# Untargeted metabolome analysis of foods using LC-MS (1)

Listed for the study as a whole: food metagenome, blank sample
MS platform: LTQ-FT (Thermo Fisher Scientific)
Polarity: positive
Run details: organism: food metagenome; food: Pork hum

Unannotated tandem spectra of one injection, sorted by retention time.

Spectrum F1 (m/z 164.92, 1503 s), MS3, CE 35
{"peakList": [[110.99, 3], [128.95, 31], [146.88, 100]]}

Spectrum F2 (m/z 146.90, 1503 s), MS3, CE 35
{"peakList": [[68.96, 100], [86.88, 17], [100.90, 21], [110.77, 25], [124.81, 16], [128.21, 11], [129.35, 45]]}

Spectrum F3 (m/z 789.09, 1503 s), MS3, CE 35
{"peakList": [[295.49, 11], [524.31, 13], [535.54, 13], [637.09, 8], [672.62, 23], [681.15, 40], [707.40, 21], [716.55, 10], [725.14, 39], [727.44, 27], [731.60, 40], [736.43, 29], [744.33, 9], [745.82, 22], [749.87, 25], [757.51, 30], [758.25, 9], [762.47, 22], [771.50, 74], [772.16, 32], [775.05, 18], [780.15, 100]]}

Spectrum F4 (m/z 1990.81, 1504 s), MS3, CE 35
{"peakList": [[1795.62, 8], [1883.05, 6], [1909.81, 4], [1912.06, 5], [1932.67, 5], [1939.63, 11], [1941.32, 5], [1945.90, 4], [1950.64, 3], [1956.42, 3], [1957.72, 5], [1961.34, 5], [1964.51, 5], [1968.81, 7], [1974.56, 3], [1975.85, 5], [1980.59, 46], [1981.70, 20], [1983.16, 100], [1985.85, 5], [1987.77, 12], [1990.66, 65]]}

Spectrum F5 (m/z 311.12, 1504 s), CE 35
{"peakList": [[293.11, 100]]}

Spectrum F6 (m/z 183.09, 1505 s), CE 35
{"peakList": [[68.76, 2], [128.99, 5], [141.92, 13], [146.94, 47], [164.92, 100]]}

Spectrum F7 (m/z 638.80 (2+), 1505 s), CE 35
{"peakList": [[308.23, 14], [325.32, 19], [440.35, 14], [533.50, 28], [570.30, 37], [570.90, 38], [574.85, 13], [579.42, 58], [581.96, 33], [612.69, 12], [613.62, 19], [620.86, 100], [621.83, 52], [630.06, 81], [749.02, 17], [808.51, 21], [895.65, 19], [928.29, 19], [952.55, 47], [953.59, 16], [1056.45, 37], [1057.58, 32]]}

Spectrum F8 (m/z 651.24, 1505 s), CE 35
{"peakList": [[201.11, 12], [212.10, 7], [290.32, 6], [316.12, 22], [336.15, 6], [385.21, 13], [403.04, 10], [405.25, 17], [423.10, 65], [475.33, 9], [481.97, 24], [484.26, 9], [490.20, 7], [500.12, 72], [518.28, 100], [532.24, 9], [575.37, 7], [597.25, 17], [607.73, 14], [613.00, 6], [615.18, 29], [633.24, 68]]}

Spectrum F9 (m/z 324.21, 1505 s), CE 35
{"peakList": [[212.12, 3], [268.13, 100]]}

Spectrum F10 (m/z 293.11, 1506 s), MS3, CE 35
{"peakList": [[182.04, 22], [247.05, 100], [275.11, 33]]}

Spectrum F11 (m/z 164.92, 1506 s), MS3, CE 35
{"peakList": [[110.98, 3], [128.98, 10], [146.92, 100]]}

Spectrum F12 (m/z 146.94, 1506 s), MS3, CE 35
{"peakList": [[68.80, 100], [82.59, 15], [84.93, 3], [86.89, 6], [110.70, 11], [128.22, 14], [128.88, 30]]}

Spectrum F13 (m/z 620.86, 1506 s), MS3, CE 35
{"peakList": [[266.66, 13], [325.36, 22], [570.44, 100], [580.77, 16], [584.10, 44], [595.71, 7]]}

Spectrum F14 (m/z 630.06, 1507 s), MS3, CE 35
{"peakList": [[251.99, 38], [262.40, 33], [274.40, 12], [307.15, 82], [549.13, 32], [561.42, 59], [564.39, 54], [565.33, 25], [573.83, 100], [598.41, 41], [620.97, 58]]}

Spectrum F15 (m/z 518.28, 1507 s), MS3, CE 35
{"peakList": [[229.04, 6], [272.14, 12], [288.07, 5], [290.27, 13], [315.89, 6], [318.26, 3], [367.12, 5], [369.20, 14], [387.39, 7], [454.02, 3], [472.30, 3], [483.07, 9], [488.36, 5], [490.36, 10], [500.17, 100], [513.52, 2]]}

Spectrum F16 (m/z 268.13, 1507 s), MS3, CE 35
{"peakList": [[212.04, 100], [252.02, 6]]}

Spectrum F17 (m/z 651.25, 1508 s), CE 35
{"peakList": [[201.09, 7], [228.99, 15], [248.84, 9], [280.25, 5], [290.09, 5], [298.28, 7], [300.18, 8], [336.24, 5], [385.21, 31], [387.04, 23], [405.41, 5], [423.13, 64], [455.72, 5], [464.40, 4], [490.33, 7], [500.17, 24], [518.21, 100], [532.41, 7], [597.15, 10], [607.29, 4], [615.39, 22], [633.34, 73]]}

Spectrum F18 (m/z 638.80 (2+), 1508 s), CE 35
{"peakList": [[308.35, 19], [349.35, 18], [423.48, 50], [440.43, 32], [473.99, 30], [533.54, 45], [579.57, 100], [603.77, 19], [620.91, 81], [621.51, 26], [630.12, 95], [717.10, 20], [797.58, 24], [891.70, 35], [895.70, 29], [911.09, 22], [928.50, 22], [929.61, 32], [952.45, 63], [953.54, 46], [1056.07, 24], [1057.35, 60]]}

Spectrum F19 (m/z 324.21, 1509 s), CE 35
{"peakList": [[212.17, 2], [268.11, 100], [317.60, 2]]}

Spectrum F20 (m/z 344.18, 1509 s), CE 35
{"peakList": [[115.92, 28], [165.90, 5], [211.24, 7], [229.10, 100], [231.12, 7], [254.10, 2], [283.29, 3], [326.22, 12], [327.07, 6], [334.64, 5], [335.27, 4]]}

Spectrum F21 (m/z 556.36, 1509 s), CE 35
{"peakList": [[283.96, 18], [285.43, 18], [293.33, 47], [349.09, 12], [391.09, 100], [404.18, 35], [423.43, 24], [425.61, 17], [450.39, 17], [457.90, 17], [488.79, 29], [497.40, 27], [499.74, 24], [522.96, 35], [525.83, 26], [535.58, 44], [540.89, 68], [541.60, 15], [543.62, 12], [544.54, 16], [545.20, 52], [546.87, 60]]}

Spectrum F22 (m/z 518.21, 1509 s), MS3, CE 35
{"peakList": [[200.74, 6], [229.16, 6], [270.01, 6], [270.91, 6], [272.12, 8], [290.12, 11], [298.31, 14], [300.05, 7], [316.22, 6], [360.15, 2], [367.44, 8], [385.03, 3], [387.24, 7], [464.27, 3], [465.79, 5], [472.38, 3], [481.87, 2], [482.60, 4], [490.44, 16], [500.27, 100]]}

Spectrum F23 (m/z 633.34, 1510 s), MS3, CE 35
{"peakList": [[203.31, 5], [271.98, 15], [298.10, 14], [316.21, 50], [352.30, 43], [385.10, 20], [397.32, 19], [405.12, 59], [433.03, 34], [453.53, 12], [459.43, 19], [482.20, 22], [500.26, 40], [502.35, 19], [596.98, 45], [597.63, 45], [605.77, 41], [615.27, 100]]}

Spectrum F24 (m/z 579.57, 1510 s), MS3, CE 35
{"peakList": [[325.44, 9], [561.60, 54], [562.39, 100], [563.23, 6], [565.38, 16], [570.64, 54]]}

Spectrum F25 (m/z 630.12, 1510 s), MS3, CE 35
{"peakList": [[314.03, 10], [524.47, 29], [547.48, 44], [612.56, 34], [613.75, 12], [621.08, 100]]}

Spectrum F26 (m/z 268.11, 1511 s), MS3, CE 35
{"peakList": [[212.15, 100], [252.23, 7]]}

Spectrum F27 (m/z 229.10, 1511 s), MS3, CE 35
{"peakList": [[183.07, 17], [201.07, 100], [211.20, 19]]}

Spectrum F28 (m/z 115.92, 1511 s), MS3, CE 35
{"peakList": [[61.15, 100]]}

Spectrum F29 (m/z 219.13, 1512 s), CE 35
{"peakList": [[131.95, 39], [173.11, 59], [201.00, 100]]}

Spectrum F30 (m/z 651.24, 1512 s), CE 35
{"peakList": [[228.81, 10], [272.04, 16], [316.15, 19], [336.25, 11], [339.27, 5], [385.28, 48], [403.14, 9], [405.11, 28], [423.16, 55], [438.19, 3], [464.42, 4], [499.52, 12], [500.24, 41], [511.54, 4], [518.28, 100], [536.43, 7], [553.13, 5], [597.18, 8], [612.79, 14], [615.31, 29], [633.35, 64], [634.33, 6]]}

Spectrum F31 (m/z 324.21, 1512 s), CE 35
{"peakList": [[212.03, 2], [268.13, 100]]}

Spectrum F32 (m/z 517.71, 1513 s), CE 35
{"peakList": [[272.23, 33], [327.40, 18], [356.93, 26], [371.40, 26], [405.23, 34], [412.35, 63], [442.12, 27], [445.34, 54], [448.11, 60], [453.34, 22], [469.13, 76], [471.15, 24], [472.99, 28], [474.56, 20], [478.62, 71], [481.33, 23], [496.22, 31], [497.25, 91], [499.84, 100], [501.37, 44], [508.07, 65], [508.79, 26]]}

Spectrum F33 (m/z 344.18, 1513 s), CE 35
{"peakList": [[115.92, 27], [156.85, 2], [166.14, 4], [200.99, 7], [210.98, 3], [229.01, 100], [230.05, 3], [245.24, 4], [247.25, 2], [254.95, 4], [269.09, 2], [285.85, 3], [305.43, 3], [306.25, 3], [326.04, 26], [327.08, 10], [332.94, 6], [335.36, 11]]}

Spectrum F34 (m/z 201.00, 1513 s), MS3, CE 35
{"peakList": [[155.22, 5], [172.03, 7], [173.14, 100]]}

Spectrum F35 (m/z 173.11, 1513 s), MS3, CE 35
{"peakList": [[59.99, 5], [69.86, 5], [86.00, 36], [86.92, 100], [98.11, 4], [105.03, 5], [128.01, 81], [142.99, 18], [156.07, 11]]}

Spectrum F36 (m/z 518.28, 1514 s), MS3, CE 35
{"peakList": [[156.95, 7], [200.14, 9], [229.20, 10], [272.06, 2], [290.25, 15], [300.13, 6], [316.22, 26], [336.44, 12], [345.13, 5], [376.95, 8], [387.20, 13], [395.51, 7], [401.36, 6], [403.28, 14], [418.04, 6], [447.02, 3], [454.40, 2], [482.39, 24], [483.29, 25], [500.31, 100], [510.77, 16]]}

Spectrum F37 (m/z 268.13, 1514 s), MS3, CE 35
{"peakList": [[212.05, 100], [252.17, 11]]}

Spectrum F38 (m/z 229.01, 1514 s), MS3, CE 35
{"peakList": [[72.00, 5], [201.07, 100], [212.11, 8]]}

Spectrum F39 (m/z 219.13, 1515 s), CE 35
{"peakList": [[132.04, 39], [173.09, 77], [201.00, 100]]}

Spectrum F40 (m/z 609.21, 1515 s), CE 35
{"peakList": [[258.04, 6], [331.06, 5], [372.39, 4], [389.27, 6], [407.34, 9], [418.12, 5], [425.16, 7], [442.21, 19], [455.27, 6], [460.21, 100], [471.76, 3], [479.93, 3], [515.19, 5], [522.73, 9], [550.24, 7], [551.52, 4], [582.87, 9], [586.10, 6], [591.29, 33], [592.32, 12], [595.83, 6], [597.58, 7]]}

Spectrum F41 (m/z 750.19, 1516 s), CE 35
{"peakList": [[291.24, 11], [440.48, 33], [482.36, 14], [489.93, 15], [502.41, 100], [555.54, 25], [578.19, 48], [584.82, 54], [614.39, 69], [617.29, 27], [661.78, 61], [664.11, 47], [677.37, 27], [681.95, 23], [682.64, 76], [685.47, 66], [687.40, 10], [707.86, 11], [714.19, 16], [722.27, 83], [722.88, 41], [731.86, 73]]}

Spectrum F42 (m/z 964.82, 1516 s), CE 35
{"peakList": [[510.32, 10], [514.40, 7], [632.27, 11], [678.34, 11], [696.27, 4], [732.06, 23], [742.07, 6], [845.56, 21], [866.47, 12], [877.27, 15], [898.12, 35], [908.01, 100], [926.43, 10], [946.37, 77], [947.61, 66]]}

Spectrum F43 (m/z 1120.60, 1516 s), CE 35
{"peakList": [[891.48, 100], [982.24, 22]]}

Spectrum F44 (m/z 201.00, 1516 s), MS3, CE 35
{"peakList": [[155.08, 9], [173.00, 100], [182.89, 3]]}

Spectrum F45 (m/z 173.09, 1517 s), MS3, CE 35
{"peakList": [[59.98, 3], [71.93, 2], [86.06, 34], [86.98, 100], [104.95, 14], [116.92, 6], [128.06, 82], [142.95, 10], [154.83, 3], [156.14, 5]]}

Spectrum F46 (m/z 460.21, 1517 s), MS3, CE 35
{"peakList": [[118.78, 24], [134.59, 13], [243.82, 29], [258.25, 16], [371.23, 36], [395.18, 16], [398.44, 9], [424.30, 19], [425.24, 12], [432.38, 58], [442.21, 100], [443.22, 81]]}

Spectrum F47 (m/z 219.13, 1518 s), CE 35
{"peakList": [[132.03, 34], [173.11, 75], [201.09, 100]]}

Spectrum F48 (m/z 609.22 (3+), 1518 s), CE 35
{"peakList": [[258.02, 7], [279.47, 4], [331.28, 6], [407.38, 7], [432.17, 4], [442.29, 20], [443.31, 7], [460.27, 100], [494.71, 6], [495.70, 4], [505.48, 4], [515.72, 6], [542.02, 5], [550.36, 8], [556.11, 5], [560.19, 5], [591.07, 22], [682.96, 4], [751.67, 4], [804.72, 6], [820.21, 5], [875.87, 4]]}

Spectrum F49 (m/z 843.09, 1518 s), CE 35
{"peakList": [[489.66, 15], [625.62, 100], [628.55, 52], [629.62, 22], [634.55, 45], [677.95, 7], [679.24, 16], [696.57, 39], [706.11, 37], [720.73, 53], [744.93, 28], [785.52, 10], [830.22, 43]]}

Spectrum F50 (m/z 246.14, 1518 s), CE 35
{"peakList": [[171.05, 8], [200.08, 8], [211.07, 8], [212.20, 3], [228.03, 77], [228.99, 100]]}

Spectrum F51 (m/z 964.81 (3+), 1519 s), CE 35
{"peakList": [[1890.73, 10], [1918.50, 16], [1919.46, 13], [1933.73, 27], [1935.69, 12], [1941.11, 50], [1945.65, 35], [1957.82, 11], [1962.57, 21], [1965.68, 17], [1967.96, 100], [1969.53, 69], [1971.09, 14], [1976.19, 73], [1978.08, 10], [1978.91, 14], [1980.57, 40], [1982.73, 57], [1984.59, 16], [1987.90, 21], [1988.89, 20], [1994.39, 66]]}

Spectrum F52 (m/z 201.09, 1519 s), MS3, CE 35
{"peakList": [[69.97, 2], [154.90, 6], [172.53, 36], [173.17, 100], [183.07, 2]]}

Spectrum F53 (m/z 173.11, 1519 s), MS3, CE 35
{"peakList": [[69.88, 3], [85.90, 64], [86.91, 100], [104.92, 19], [116.92, 6], [127.97, 97], [143.15, 8], [155.99, 12]]}

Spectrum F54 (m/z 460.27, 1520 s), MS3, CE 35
{"peakList": [[186.70, 11], [203.44, 7], [240.82, 23], [244.17, 12], [258.09, 99], [261.53, 6], [284.99, 4], [314.20, 3], [328.40, 5], [331.29, 29], [349.26, 3], [366.29, 8], [373.14, 4], [384.06, 2], [395.13, 3], [407.42, 3], [415.16, 7], [424.73, 22], [425.38, 29], [432.27, 35], [442.18, 64], [443.11, 100]]}

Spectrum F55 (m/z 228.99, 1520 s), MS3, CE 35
{"peakList": [[141.27, 2], [168.92, 8], [181.14, 12], [182.85, 10], [187.11, 45], [201.06, 3], [210.95, 24], [212.08, 100]]}

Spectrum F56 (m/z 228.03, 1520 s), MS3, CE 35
{"peakList": [[155.00, 10], [182.10, 3], [200.17, 51], [211.14, 100]]}

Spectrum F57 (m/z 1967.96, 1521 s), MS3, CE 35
{"peakList": [[1849.93, 4], [1871.82, 6], [1872.55, 16], [1875.19, 4], [1887.75, 7], [1900.85, 15], [1908.01, 15], [1909.51, 3], [1912.59, 3], [1915.83, 14], [1918.21, 2], [1922.07, 9], [1934.75, 9], [1938.34, 7], [1939.72, 22], [1948.83, 3], [1951.40, 57], [1955.08, 3], [1957.23, 100], [1961.76, 8], [1964.94, 8], [1965.76, 28]]}

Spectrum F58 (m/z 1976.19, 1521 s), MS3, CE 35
{"peakList": [[1726.82, 18], [1795.43, 9], [1846.46, 19], [1865.56, 10], [1868.46, 20], [1875.40, 54], [1877.69, 8], [1884.04, 11], [1911.36, 18], [1913.07, 17], [1916.53, 28], [1929.29, 55], [1931.57, 30], [1940.80, 67], [1942.92, 36], [1952.67, 100], [1954.18, 10], [1955.52, 17], [1959.00, 41], [1963.44, 61], [1972.41, 64], [1973.72, 10]]}

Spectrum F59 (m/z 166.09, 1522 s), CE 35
{"peakList": [[119.96, 100], [148.96, 10]]}

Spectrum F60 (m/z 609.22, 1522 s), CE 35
{"peakList": [[258.13, 2], [313.22, 2], [331.22, 9], [389.27, 5], [407.18, 26], [415.19, 3], [425.35, 5], [440.56, 2], [442.27, 13], [443.20, 7], [460.16, 100], [480.55, 6], [496.95, 3], [517.29, 2], [554.99, 3], [560.18, 2], [574.19, 8], [591.11, 35], [592.46, 14], [595.37, 3], [597.11, 6], [597.91, 4]]}

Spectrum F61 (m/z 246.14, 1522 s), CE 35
{"peakList": [[171.05, 9], [196.68, 4], [200.10, 8], [211.03, 4], [212.05, 3], [228.04, 75], [229.03, 100], [236.25, 2]]}

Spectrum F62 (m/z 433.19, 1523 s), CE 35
{"peakList": [[148.11, 2], [244.99, 13], [263.01, 100], [286.07, 35], [300.75, 2], [333.96, 3], [340.18, 3], [343.93, 2], [383.65, 4], [387.96, 4], [397.16, 2], [402.52, 5], [411.71, 3], [412.38, 2], [415.18, 40], [421.02, 3], [421.99, 2], [424.06, 7], [424.68, 3], [425.86, 3], [426.48, 2]]}

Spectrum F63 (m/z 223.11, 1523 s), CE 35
{"peakList": [[120.00, 100], [201.19, 2], [205.08, 3], [206.18, 3]]}
